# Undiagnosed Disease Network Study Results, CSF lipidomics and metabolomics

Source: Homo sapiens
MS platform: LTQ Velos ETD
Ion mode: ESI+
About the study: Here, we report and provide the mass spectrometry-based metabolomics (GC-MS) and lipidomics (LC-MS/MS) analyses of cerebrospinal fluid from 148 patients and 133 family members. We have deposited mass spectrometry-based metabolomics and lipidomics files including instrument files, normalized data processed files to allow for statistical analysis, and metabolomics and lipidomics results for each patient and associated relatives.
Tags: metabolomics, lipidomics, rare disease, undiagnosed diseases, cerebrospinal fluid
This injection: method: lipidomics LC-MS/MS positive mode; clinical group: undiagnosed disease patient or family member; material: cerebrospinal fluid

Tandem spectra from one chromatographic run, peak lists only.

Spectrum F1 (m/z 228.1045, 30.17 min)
210.0793   100%
211.1386   53%
182.0316   36%
192.1704   33%
170.0222   32%
168.0784   30%
186.9068   22%
169.0281   20%
186.0989   15%
200.1217   13%
112.0240   13%
140.0575   11%
167.0162   8%
123.0748   7%

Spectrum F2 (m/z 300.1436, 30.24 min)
283.3120   100%
282.2820   49%
240.1231   36%
245.1857   34%
215.0306   28%
195.1408   24%
265.2672   23%
175.1827   19%
236.8838   16%
184.2114   15%
241.1000   15%
270.2223   14%
239.2432   13%
268.1729   11%

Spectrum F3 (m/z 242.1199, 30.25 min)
224.0131   100%
182.0878   94%
225.1501   30%
183.0439   25%
200.1134   19%
196.1328   14%
165.0557   13%
169.0914   10%
207.2095   9%
184.1201   7%
206.2067   7%
199.1445   7%
170.1631   6%
128.0376   5%

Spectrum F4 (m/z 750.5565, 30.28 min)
732.5527   100%
663.4360   87%
733.5531   83%
692.3717   79%
690.2222   61%
665.5742   53%
664.6729   45%
614.1556   36%
634.3660   30%
576.2938   28%
676.0892   25%
714.7830   25%
620.2997   24%
691.0999   22%

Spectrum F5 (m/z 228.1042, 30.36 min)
211.1426   100%
210.0561   84%
168.0430   63%
192.1661   52%
170.1086   49%
186.0623   45%
193.0797   36%
169.1050   29%
110.0975   24%
186.8353   17%
139.8622   17%
182.0953   10%
153.8596   10%
200.2141   10%

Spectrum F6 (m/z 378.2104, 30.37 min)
262.0468   100%
280.0569   88%
360.2637   50%
360.1109   50%
261.0433   41%
236.0666   37%
242.0313   35%
107.9666   27%
279.0556   26%
221.0868   21%
360.1669   21%
298.1404   19%
290.7653   19%
199.1225   18%

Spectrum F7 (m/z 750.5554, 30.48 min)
732.4915   100%
692.0670   99%
690.4704   95%
692.7978   58%
665.4415   45%
733.4475   44%
674.2570   39%
663.5213   34%
689.1600   31%
714.8593   30%
636.0492   30%
637.2652   29%
614.2400   25%
602.3474   25%

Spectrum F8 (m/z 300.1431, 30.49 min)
283.2329   100%
282.2668   28%
240.1655   19%
136.9901   18%
239.1866   18%
106.9967   11%
241.1275   11%
180.8186   9%
247.2527   8%
112.0347   7%
168.0934   6%
194.2195   6%
199.9352   5%
111.0712   5%

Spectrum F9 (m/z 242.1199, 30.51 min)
182.0096   100%
224.1662   46%
225.0640   40%
183.0031   27%
169.0930   26%
200.0427   18%
181.2303   13%
98.0645   12%
197.1680   8%
164.1302   7%
206.1692   6%
154.1514   6%
168.0326   6%
122.0550   6%

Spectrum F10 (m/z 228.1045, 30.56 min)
210.1582   100%
192.2019   91%
170.0356   89%
168.0756   81%
211.0435   72%
186.9180   70%
193.1560   64%
169.1570   33%
186.0889   28%
182.0933   20%
175.1438   19%
150.0526   18%
110.0057   15%
140.1417   11%

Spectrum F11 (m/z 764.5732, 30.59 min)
102.1273   100%
746.5510   20%
746.3996   8%
577.0314   7%
435.5064   7%
494.7296   7%
521.7587   7%
677.2775   6%
343.1384   6%
147.0994   6%
127.9289   6%
248.0393   6%
456.3718   6%

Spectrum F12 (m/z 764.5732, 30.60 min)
746.5060   100%
747.4418   49%
704.4040   35%
706.3817   26%
679.2462   23%
629.1760   20%
705.2490   19%
729.1704   18%
745.7779   16%
628.1909   16%
707.3994   14%
728.1306   11%
701.2561   9%
690.5135   8%
